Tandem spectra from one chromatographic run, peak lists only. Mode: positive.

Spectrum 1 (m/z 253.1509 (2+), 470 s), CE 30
85.029(999)
98.984(590)
162.612(491)
95.085(428)
155.604(390)
183.635(370)
122.027(349)
109.101(273)
69.070(265)
81.070(247)
384.273(211)
60.081(209)
163.114(175)
208.109(161)
67.055(161)
258.170(136)
83.086(135)
144.102(127)

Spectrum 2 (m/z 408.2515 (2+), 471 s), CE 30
89.060(999)
87.044(639)
103.039(635)
133.086(577)
177.111(202)
73.029(170)
80.055(166)
131.070(150)
382.219(120)
221.138(120)
391.228(118)
59.050(99)
102.067(84)
399.738(80)
243.150(77)
382.720(67)
175.097(67)
360.206(63)

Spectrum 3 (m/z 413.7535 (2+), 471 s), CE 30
87.044(999)
89.060(684)
133.086(372)
73.029(303)
59.050(132)
177.112(95)
131.070(89)
101.060(81)
103.039(63)
221.138(57)
113.060(48)
80.055(46)
117.091(46)
73.065(45)
124.081(42)
239.149(38)
90.063(35)
102.068(34)

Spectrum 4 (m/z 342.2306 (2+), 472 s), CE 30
89.060(999)
133.086(673)
177.112(394)
199.125(318)
73.029(305)
193.049(276)
325.203(275)
80.055(272)
97.422(266)
102.067(202)
87.044(177)
221.138(170)
296.183(163)
124.080(153)
155.099(120)
59.050(112)
325.707(96)
90.063(78)

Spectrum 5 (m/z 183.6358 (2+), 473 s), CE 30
105.033(999)
113.964(624)
85.029(578)
131.974(320)
155.974(245)
68.580(179)
95.086(177)
81.070(152)
60.081(150)
159.969(149)
141.959(139)
177.956(123)
162.612(123)
67.055(115)
97.424(111)
155.604(94)
223.170(92)
106.037(90)

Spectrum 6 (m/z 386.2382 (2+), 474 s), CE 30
89.060(999)
103.039(745)
133.086(539)
87.044(350)
177.112(216)
369.212(201)
221.138(193)
73.029(165)
59.050(152)
80.055(147)
103.075(137)
102.067(127)
377.726(103)
199.125(95)
243.152(84)
124.081(76)
131.070(69)
265.164(67)

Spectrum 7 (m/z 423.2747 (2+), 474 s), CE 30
89.060(999)
180.102(982)
303.171(847)
133.086(501)
384.235(320)
87.044(278)
177.112(236)
73.029(176)
221.139(113)
80.055(105)
102.068(104)
124.076(90)
103.039(86)
155.100(78)
406.245(75)
392.750(70)
384.737(69)
131.070(66)

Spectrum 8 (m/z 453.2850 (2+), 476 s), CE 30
87.044(999)
89.060(757)
133.086(397)
435.767(210)
177.113(134)
436.267(122)
73.029(99)
228.644(95)
102.067(78)
131.070(69)
80.055(67)
167.071(63)
221.138(62)
103.039(49)
175.096(45)
69.034(45)
272.668(42)
88.047(42)

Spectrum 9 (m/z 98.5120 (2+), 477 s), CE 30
81.070(999)
79.054(434)
87.004(297)
131.974(183)
72.938(171)
113.964(149)
55.055(119)
90.948(101)
53.039(94)
57.935(87)
71.050(86)
70.066(74)
110.586(62)
116.379(62)
191.433(61)
97.009(60)
74.635(59)
83.582(55)

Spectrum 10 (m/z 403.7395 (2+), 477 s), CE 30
89.060(999)
133.086(462)
395.227(360)
613.343(283)
569.318(202)
210.117(197)
657.368(179)
97.423(159)
188.103(157)
232.130(143)
177.112(131)
525.289(125)
87.044(114)
166.090(110)
254.142(110)
144.077(80)
386.243(77)
395.729(70)

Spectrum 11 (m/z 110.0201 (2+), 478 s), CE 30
68.618(999)
68.614(864)
97.423(833)
81.024(434)
97.428(387)
96.156(377)
96.884(371)
50.589(359)
103.314(343)
102.436(338)
59.296(332)
69.050(322)

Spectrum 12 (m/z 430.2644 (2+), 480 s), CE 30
89.060(999)
133.086(653)
87.044(549)
103.039(489)
73.029(459)
430.264(263)
103.075(259)
177.112(226)
68.265(176)
404.230(159)
221.139(148)
88.076(139)
102.068(118)
131.070(111)
147.101(96)
199.125(95)
175.097(94)
385.242(92)

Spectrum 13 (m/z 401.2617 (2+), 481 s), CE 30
89.060(999)
133.086(556)
384.235(413)
177.112(252)
384.737(176)
221.138(170)
73.029(146)
87.044(125)
80.055(109)
102.068(102)
392.749(96)
199.125(89)
243.152(83)
265.165(55)
124.081(53)
155.099(51)
90.063(43)
134.089(40)

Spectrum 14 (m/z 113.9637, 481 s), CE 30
68.128(999)
68.132(864)
97.427(635)
97.421(359)
88.651(280)
72.072(252)
72.743(250)
68.438(241)

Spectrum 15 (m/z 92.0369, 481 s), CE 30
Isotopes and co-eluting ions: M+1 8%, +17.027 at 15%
89.002(999)
52.019(607)
90.001(394)
84.011(373)

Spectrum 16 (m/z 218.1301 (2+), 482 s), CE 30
85.029(999)
86.990(565)
58.996(518)
314.233(400)
105.001(266)
272.186(251)
258.171(204)
195.127(192)
60.081(184)
68.173(160)
57.070(148)
162.113(103)
315.236(94)
255.158(76)
166.987(72)
76.022(62)
177.091(57)
97.427(56)

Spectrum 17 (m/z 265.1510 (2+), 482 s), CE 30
85.029(999)
195.635(545)
60.081(335)
81.070(262)
174.612(254)
93.070(250)
91.054(229)
162.114(207)
95.085(188)
167.604(184)
68.127(176)
196.137(170)
105.070(164)
141.588(162)
144.102(160)
79.055(153)
107.086(152)
364.249(133)

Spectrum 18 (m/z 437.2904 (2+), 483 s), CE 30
89.060(999)
133.086(465)
87.044(320)
828.515(217)
177.112(187)
811.488(162)
103.039(135)
829.512(96)
73.029(63)
812.489(62)
180.102(50)
175.096(46)
428.778(46)
221.137(46)
73.065(42)
131.070(42)
80.055(36)
90.063(35)

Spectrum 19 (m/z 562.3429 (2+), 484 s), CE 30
87.044(999)
89.060(427)
562.345(326)
545.318(255)
133.086(253)
177.112(84)
151.039(83)
103.039(66)
219.123(65)
97.426(62)
131.070(61)
175.060(45)
545.819(25)
137.060(25)

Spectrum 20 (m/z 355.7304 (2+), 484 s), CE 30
89.060(999)
133.086(628)
59.050(448)
73.029(350)
177.112(316)
339.239(297)
221.138(235)
199.126(194)
102.068(178)
87.044(168)
155.099(158)
117.091(148)
80.055(138)
58.042(111)
91.057(110)
124.081(87)
243.152(83)
285.011(77)

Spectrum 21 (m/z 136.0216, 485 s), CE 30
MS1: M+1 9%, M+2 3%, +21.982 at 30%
68.865(999)
136.021(933)
97.426(419)
90.010(310)
56.083(270)
125.542(269)
83.716(257)
116.193(257)
52.769(254)
106.782(253)
65.738(250)
62.372(240)
93.224(225)

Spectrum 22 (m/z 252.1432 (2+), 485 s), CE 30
85.029(999)
98.984(788)
230.120(731)
113.060(511)
274.164(501)
132.011(478)
60.081(387)
187.078(296)
83.086(271)
103.039(207)
162.612(193)
81.070(191)
229.141(187)
284.184(179)
144.102(174)
148.596(157)
101.060(156)
122.027(156)

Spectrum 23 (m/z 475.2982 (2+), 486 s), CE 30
87.044(999)
89.060(728)
133.086(446)
177.113(139)
457.780(136)
73.029(114)
131.070(88)
458.290(86)
229.652(71)
221.138(70)
250.657(60)
228.643(54)
113.059(48)
80.055(48)
117.091(46)
73.065(44)
88.047(44)
243.152(42)

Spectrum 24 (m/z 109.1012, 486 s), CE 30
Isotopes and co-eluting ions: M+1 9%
68.025(999)
97.427(424)
105.204(145)
98.297(144)
101.927(143)
84.987(141)
64.250(136)
54.137(136)
90.342(132)
83.596(126)
51.205(125)

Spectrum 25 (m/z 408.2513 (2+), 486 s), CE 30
89.060(999)
103.039(759)
133.086(628)
87.044(365)
177.112(213)
73.029(176)
59.050(148)
399.738(135)
221.138(133)
80.055(132)
102.067(132)
391.224(128)
243.151(116)
103.075(104)
124.081(74)
155.099(71)
199.125(71)
147.065(70)

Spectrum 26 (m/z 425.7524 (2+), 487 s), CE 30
89.060(999)
133.086(474)
613.340(253)
417.238(227)
657.366(211)
232.129(150)
177.112(149)
701.392(135)
166.090(130)
569.310(128)
68.138(120)
87.044(114)
210.116(109)
188.103(103)
417.742(98)
525.288(71)
570.319(69)
97.427(66)

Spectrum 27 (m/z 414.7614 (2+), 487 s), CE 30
89.060(999)
133.086(586)
177.112(261)
221.138(178)
73.029(155)
87.044(146)
80.055(129)
199.125(128)
102.067(104)
406.248(99)
155.099(73)
243.151(64)
103.039(59)
124.081(55)
406.751(40)
90.063(38)
58.042(35)
265.165(33)

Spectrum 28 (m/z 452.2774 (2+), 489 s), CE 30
89.060(999)
133.086(536)
103.039(510)
87.044(480)
67.963(212)
177.112(155)
426.245(118)
131.070(117)
73.029(115)
97.427(112)
80.055(102)
404.233(97)
221.139(94)
109.057(89)
147.065(80)
102.067(77)
412.745(62)
443.763(61)

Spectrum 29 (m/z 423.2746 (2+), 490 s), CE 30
89.060(999)
133.086(581)
406.248(282)
177.112(214)
73.029(155)
221.139(133)
80.055(126)
87.044(115)
406.750(112)
102.068(109)
414.762(95)
243.151(85)
199.125(68)
124.081(56)
415.263(53)
265.165(47)
103.039(45)
155.099(44)

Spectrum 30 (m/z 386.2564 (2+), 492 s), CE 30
89.060(999)
133.086(646)
340.210(358)
73.029(251)
80.055(244)
177.112(233)
102.067(205)
199.125(198)
221.139(197)
193.050(177)
87.044(173)
369.230(144)
155.100(136)
243.152(91)
369.731(82)
59.050(79)
146.093(68)
58.042(51)

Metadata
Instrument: Thermo Scientific Q Exactive Plus
